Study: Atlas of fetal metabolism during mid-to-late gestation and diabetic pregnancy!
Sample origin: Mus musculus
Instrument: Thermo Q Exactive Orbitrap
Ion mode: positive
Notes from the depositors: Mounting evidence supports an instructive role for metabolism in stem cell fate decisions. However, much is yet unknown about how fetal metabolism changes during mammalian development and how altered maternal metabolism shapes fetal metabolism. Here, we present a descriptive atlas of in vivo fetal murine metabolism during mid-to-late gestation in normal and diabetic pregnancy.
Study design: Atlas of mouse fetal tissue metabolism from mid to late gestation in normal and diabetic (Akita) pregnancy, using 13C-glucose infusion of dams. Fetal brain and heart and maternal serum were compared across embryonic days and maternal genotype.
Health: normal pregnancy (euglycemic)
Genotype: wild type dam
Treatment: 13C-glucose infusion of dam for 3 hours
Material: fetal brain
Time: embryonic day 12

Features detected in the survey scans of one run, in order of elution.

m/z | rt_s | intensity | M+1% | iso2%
202.0676 | 975 | 1.5e4 | - | -
370.9799 | 975 | 1.4e4 | - | -
118.1010 | 975 | 5.5e3 | - | -
351.9353 | 978 | 3.8e4 | - | -
144.0423 | 978 | 7.5e3 | - | -
187.1319 | 978 | 5.6e3 | - | -
346.9799 | 982 | 3.4e4 | - | -
233.9665 | 982 | 1.6e4 | - | -
311.9430 | 982 | 9.5e3 | - | -
294.0235 | 982 | 8.2e3 | - | -
352.9694 | 982 | 8.2e3 | - | -
223.9788 | 982 | 6.3e3 | - | -
211.1684 | 982 | 5.6e3 | - | -
220.1318 | 982 | 5.3e3 | - | -
375.9350 | 985 | 2.4e4 | - | -
212.0574 | 989 | 4.2e4 | - | -
212.1156 | 989 | 1.8e4 | - | -
256.9819 | 989 | 1.1e4 | - | -
325.9587 | 989 | 6.6e3 | - | -
360.9002 | 989 | 5.2e3 | - | -
334.9592 | 989 | 5.2e3 | - | -
272.2568 | 989 | 5.1e3 | - | -
137.9797 | 989 | 4.7e3 | - | -
245.0186 | 992 | 6.1e3 | - | -
203.9927 | 992 | 5.8e3 | - | -
212.0736 | 996 | 1.9e4 | - | -
258.1181 | 996 | 1.1e4 | - | -
212.0627 | 999 | 4.7e4 | - | -
297.9584 | 999 | 3.6e4 | - | -
274.9924 | 999 | 3.3e4 | - | -
250.9928 | 999 | 3.2e4 | - | -
212.1781 | 999 | 2.5e4 | - | -
290.0330 | 999 | 1.1e4 | - | -
355.9433 | 999 | 6.3e3 | - | -
347.9794 | 999 | 5.9e3 | - | -
169.0964 | 999 | 4.5e3 | - | -
281.9690 | 999 | 4.2e3 | - | -
118.0817 | 999 | 4.2e3 | - | -
251.9767 | 1002 | 2.4e4 | - | -
216.0470 | 1002 | 1.1e4 | - | -
